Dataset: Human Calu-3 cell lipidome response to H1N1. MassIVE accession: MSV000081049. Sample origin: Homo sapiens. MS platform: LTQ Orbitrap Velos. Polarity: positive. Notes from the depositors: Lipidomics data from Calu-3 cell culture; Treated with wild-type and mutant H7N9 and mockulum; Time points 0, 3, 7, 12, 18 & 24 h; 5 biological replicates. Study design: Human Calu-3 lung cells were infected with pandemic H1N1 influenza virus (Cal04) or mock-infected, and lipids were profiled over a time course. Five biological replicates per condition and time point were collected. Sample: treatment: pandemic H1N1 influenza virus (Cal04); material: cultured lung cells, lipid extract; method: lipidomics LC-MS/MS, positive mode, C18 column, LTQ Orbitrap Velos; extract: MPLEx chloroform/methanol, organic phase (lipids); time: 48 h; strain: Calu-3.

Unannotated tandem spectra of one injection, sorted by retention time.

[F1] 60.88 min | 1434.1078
10-100%: 364.212, 392.283, 563.606, 589.653, 704.586, 730.708, 926.610, 980.951
0-10%: 313.241, 686.848, 703.693, 712.696, 729.890, 731.810, 954.970, 1293.302

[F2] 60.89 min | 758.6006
10-100%: 184.055
0-10%: 492.451, 634.623, 635.765, 661.645, 699.439, 716.419, 741.173, 741.976

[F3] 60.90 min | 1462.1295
10-100%: 364.314, 367.345, 392.310, 393.271, 589.565, 590.704, 591.627, 730.605, 731.623, 732.720, 954.937, 982.101, 982.986
0-10%: 339.323, 365.255, 390.251, 953.748, 1321.188

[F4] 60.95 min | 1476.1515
10-100%: 605.611, 730.734, 746.679, 996.970
0-10%: 392.356, 603.891, 604.575, 732.600, 745.693, 758.729, 770.817, 772.806, 984.886, 995.961, 1335.056, 1457.255, 1458.294

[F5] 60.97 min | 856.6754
10-100%: 184.018, 397.350, 478.529, 599.680, 796.531, 797.534, 838.954
0-10%: 461.254, 572.310, 589.606, 590.582, 592.428, 696.782, 768.227, 774.551, 794.086, 812.624, 824.360

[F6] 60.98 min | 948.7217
10-100%: 624.707, 765.693, 886.681, 888.782, 930.698
0-10%: 341.360, 512.181, 520.555, 532.582, 623.250, 643.601, 710.655, 714.838, 797.517, 818.708, 827.788, 874.904, 890.990

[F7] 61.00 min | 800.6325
10-100%: 183.969, 184.959
0-10%: 186.066, 659.666, 757.620, 782.661

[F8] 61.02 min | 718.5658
10-100%: 184.078
0-10%: 478.550, 579.636, 657.375, 687.144, 701.688, 712.235

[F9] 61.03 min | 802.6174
10-100%: 183.981, 759.560
0-10%: 184.940, 414.304, 509.393, 617.689, 661.664, 679.702, 784.854

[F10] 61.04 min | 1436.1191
10-100%: 339.366, 565.562, 664.792, 692.680, 705.549, 706.567, 718.456, 729.466, 730.606, 731.621, 859.406, 956.848, 982.986, 1295.086, 1400.948, 1418.743
0-10%: 392.309, 746.653

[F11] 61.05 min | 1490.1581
10-100%: 619.698, 718.643, 744.708, 746.692, 758.659, 760.715, 770.569, 772.680, 786.744, 1472.150
0-10%: 392.376, 730.684, 732.766, 759.871, 784.834, 909.615, 927.678, 1430.360

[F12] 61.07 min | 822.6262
10-100%: 183.994, 763.668
0-10%: 554.429, 681.614, 762.631

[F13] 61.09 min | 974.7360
10-100%: 632.738, 650.670, 812.745, 898.533, 914.592, 956.741
0-10%: 426.161, 630.884, 632.013, 670.892, 776.552, 810.629, 813.715, 824.790, 842.829, 915.440, 955.886, 957.714

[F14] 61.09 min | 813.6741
10-100%: 184.032, 489.315, 795.743
0-10%: 478.681, 488.363, 517.382, 606.529, 715.729, 726.573, 753.773, 755.562

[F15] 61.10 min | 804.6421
10-100%: 184.034, 385.335, 420.293, 619.643, 663.749, 681.695, 761.665, 762.865, 786.714
0-10%: 185.187, 624.756, 641.688, 680.815, 745.611, 780.536

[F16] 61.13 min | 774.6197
10-100%: 183.986, 184.984
0-10%: 186.000, 731.588

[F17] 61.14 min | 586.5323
10-100%: 112.913, 264.265, 278.157, 384.371, 489.723, 510.543, 548.963, 550.055, 569.576

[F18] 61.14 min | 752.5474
10-100%: 95.084, 109.100, 120.965, 121.100, 135.115, 145.996, 164.006, 307.295, 361.269, 389.300, 441.232, 589.547, 611.529, 709.505, 752.548
0-10%: 97.064, 97.100, 392.288

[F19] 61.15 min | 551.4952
10-100%: 95.084, 97.100, 109.100, 123.115, 239.233, 551.495
0-10%: 111.115, 125.131, 137.131, 151.146, 165.161, 221.223, 439.197, 495.259

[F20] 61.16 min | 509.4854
10-100%: 95.084, 97.100, 99.116, 109.100, 111.115, 123.115, 137.131, 184.070, 211.202, 229.213, 269.243, 509.487
0-10%: 104.105, 113.131, 126.088, 186.924, 193.192, 414.236

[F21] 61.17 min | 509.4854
10-100%: 113.009, 237.033, 301.341, 310.917, 372.393, 395.225, 411.433, 422.281, 439.457, 449.438, 453.282, 464.301, 491.397, 494.343, 507.307
0-10%: 225.102, 255.200

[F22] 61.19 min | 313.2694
10-100%: 95.084, 257.244, 313.270
0-10%: 97.100, 103.074, 109.100, 111.116, 117.089, 123.115, 125.131, 137.131, 165.162, 187.167, 221.224, 239.234

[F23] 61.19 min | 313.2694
10-100%: 109.106, 123.122, 137.142, 151.118, 221.228, 239.204, 257.253
0-10%: 99.077, 125.144, 139.128, 173.020, 177.171, 187.216

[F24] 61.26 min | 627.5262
10-100%: 213.161, 227.176, 269.223, 283.238, 293.223, 311.233, 385.268, 627.525
0-10%: 95.084, 121.099, 161.130, 173.130, 175.146, 185.130, 199.145, 211.145, 215.176, 329.243

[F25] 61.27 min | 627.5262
10-100%: 227.237, 269.264, 293.268, 311.227, 329.341, 341.395, 385.267, 387.351, 609.675
0-10%: 173.187, 211.148, 239.169, 265.191, 283.307, 295.225, 339.291, 371.448, 535.689

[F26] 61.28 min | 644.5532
10-100%: 459.442, 598.414, 614.554, 626.655, 627.542
0-10%: 264.239, 286.247, 397.109, 456.297, 480.180, 530.438, 565.298, 584.704, 586.670, 608.638, 628.376, 632.290, 639.116

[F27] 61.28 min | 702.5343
10-100%: 266.280, 339.285, 364.256
0-10%: 95.084, 97.100, 109.100, 121.100, 135.115, 265.249, 311.254, 313.269

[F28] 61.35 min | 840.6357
10-100%: 183.991
0-10%: 488.290, 490.478, 516.584, 517.394, 518.438, 522.369, 543.393, 559.300, 631.631, 778.892, 780.653, 829.346

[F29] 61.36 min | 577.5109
10-100%: 95.084, 97.100, 109.100, 121.100, 123.115, 135.115, 239.233, 265.249, 577.510
0-10%: 93.069, 107.084, 111.115, 137.131, 149.130, 151.146, 163.146, 165.161, 247.239

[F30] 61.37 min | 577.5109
10-100%: 239.264, 247.290, 265.261, 266.269, 313.346, 321.266
0-10%: 121.161, 123.132, 149.131, 165.131, 205.227, 293.299, 322.029, 521.583

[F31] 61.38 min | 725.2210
10-100%: 317.193, 364.306, 578.658, 600.599, 667.027, 681.593, 708.847
0-10%: 284.306, 361.397, 431.265, 437.202, 443.276, 459.200, 540.479, 577.677, 599.588, 601.752, 706.763

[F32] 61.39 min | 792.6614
10-100%: 252.265, 264.265, 265.268, 282.275
0-10%: 253.268, 283.278, 615.618, 631.612

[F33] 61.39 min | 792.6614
10-100%: 264.214, 265.211, 612.651, 613.654, 615.664, 631.671
0-10%: 601.710, 630.640

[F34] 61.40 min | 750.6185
10-100%: 184.049, 626.537, 627.633
0-10%: 185.005, 652.538, 707.633, 740.385

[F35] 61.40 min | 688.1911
10-100%: 149.043, 221.081, 223.077, 225.040, 341.012, 343.011, 344.011, 345.009, 356.066, 357.063, 358.063, 359.027, 360.024, 361.021, 362.022, 363.019, 431.080, 433.079

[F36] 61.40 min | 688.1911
10-100%: 343.013, 357.149, 429.068, 430.109, 431.108, 432.084, 433.075
0-10%: 223.084, 341.030, 342.040, 344.012, 345.025, 355.030, 356.061, 358.079, 359.141

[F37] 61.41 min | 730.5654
10-100%: 339.285, 367.316, 392.287
0-10%: 95.084, 121.100, 135.115, 265.249, 294.312

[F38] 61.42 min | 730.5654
10-100%: 339.292, 364.289, 392.305, 712.602
0-10%: 367.312

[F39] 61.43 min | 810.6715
10-100%: 184.082, 751.633, 792.797
0-10%: 627.717, 630.740, 669.749, 750.919, 752.711

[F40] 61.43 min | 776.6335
10-100%: 183.989, 184.972, 652.624
0-10%: 186.006, 733.629

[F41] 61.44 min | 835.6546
10-100%: 776.623
0-10%: 652.729, 777.302

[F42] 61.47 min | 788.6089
10-100%: 184.076, 504.682
0-10%: 502.484, 506.401

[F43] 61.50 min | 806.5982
10-100%: 91.053, 93.069, 95.084, 105.069, 107.084, 119.084, 121.100, 129.053, 131.084, 133.099, 184.070, 203.176, 269.222, 348.357, 361.269, 387.283, 415.315, 446.333

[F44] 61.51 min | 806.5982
10-100%: 361.241, 392.359, 446.321, 788.733
0-10%: 415.320, 420.257, 665.651, 747.535

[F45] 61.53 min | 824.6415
10-100%: 184.003
0-10%: 641.385, 765.675

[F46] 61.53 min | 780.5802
10-100%: 91.053, 93.069, 95.084, 105.068, 107.084, 119.084, 121.099, 129.053, 133.099, 147.114, 184.071, 203.176, 322.342, 361.269, 389.299, 420.317
0-10%: 269.222, 392.287

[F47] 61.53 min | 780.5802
10-100%: 392.264, 420.374, 737.539, 762.535
0-10%: 361.340, 389.325, 721.526

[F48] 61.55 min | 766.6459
10-100%: 252.265, 264.265, 282.275
0-10%: 184.071

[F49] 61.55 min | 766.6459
10-100%: 264.258, 586.618, 588.667, 604.650
0-10%: 574.725

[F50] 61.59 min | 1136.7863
10-100%: 388.442, 632.688, 649.750, 851.550, 1065.071, 1095.162, 1118.938
0-10%: 489.485, 490.347, 506.370, 574.125, 650.716, 749.891, 812.808, 978.878, 1077.082, 1094.504, 1119.805

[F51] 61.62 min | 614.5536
10-100%: 264.222, 265.321, 266.323, 378.401, 415.252, 579.618, 596.684, 597.584
0-10%: 313.341, 315.262, 355.220, 359.173, 490.674, 554.190, 556.497, 570.899, 581.296, 605.995

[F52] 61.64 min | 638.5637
10-100%: 283.259, 310.306, 311.290
0-10%: 339.284, 353.347, 354.354, 371.358, 372.361, 620.607

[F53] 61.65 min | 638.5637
10-100%: 283.211, 311.263, 620.641
0-10%: 328.280, 339.300, 353.421, 354.408, 356.432, 621.675

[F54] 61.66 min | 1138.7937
10-100%: 279.230, 390.067, 547.957, 1018.608, 1048.114, 1078.984, 1079.761, 1082.930, 1106.954, 1120.968
0-10%: 331.129, 369.244, 550.388, 591.735, 874.975, 1078.280, 1118.849, 1121.822

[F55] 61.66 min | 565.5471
10-100%: 95.084, 97.100, 109.100, 281.291, 282.275, 299.302, 309.322, 310.306, 327.331
0-10%: 99.115, 111.115, 123.115, 137.130, 239.235, 257.243, 267.265, 297.276

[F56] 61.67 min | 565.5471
10-100%: 123.134, 141.096, 155.067, 169.133, 183.154, 239.211, 253.164, 281.174, 309.222, 509.287
0-10%: 267.153, 308.262, 375.433, 412.433, 450.319, 467.425, 477.057, 547.527

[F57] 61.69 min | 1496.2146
10-100%: 746.654, 747.827, 748.701, 749.668, 762.725
0-10%: 720.668, 721.671, 750.680, 774.716, 775.810, 931.875, 1437.332

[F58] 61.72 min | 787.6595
10-100%: 184.085, 728.485, 769.684
0-10%: 185.057, 461.127, 567.709, 664.504, 710.957, 729.802

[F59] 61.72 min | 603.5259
10-100%: 95.084, 97.100, 109.100, 111.115, 121.100, 123.115, 135.115, 149.130, 247.238, 264.265, 265.249, 603.526
0-10%: 93.069, 107.084, 137.131, 151.146, 163.146, 165.161

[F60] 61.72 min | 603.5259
10-100%: 247.239, 265.259, 321.358, 323.341, 339.371, 529.594, 585.714
0-10%: 149.136, 191.158, 237.288, 245.236, 266.279, 293.078, 303.331, 307.367, 512.653, 530.624, 547.728
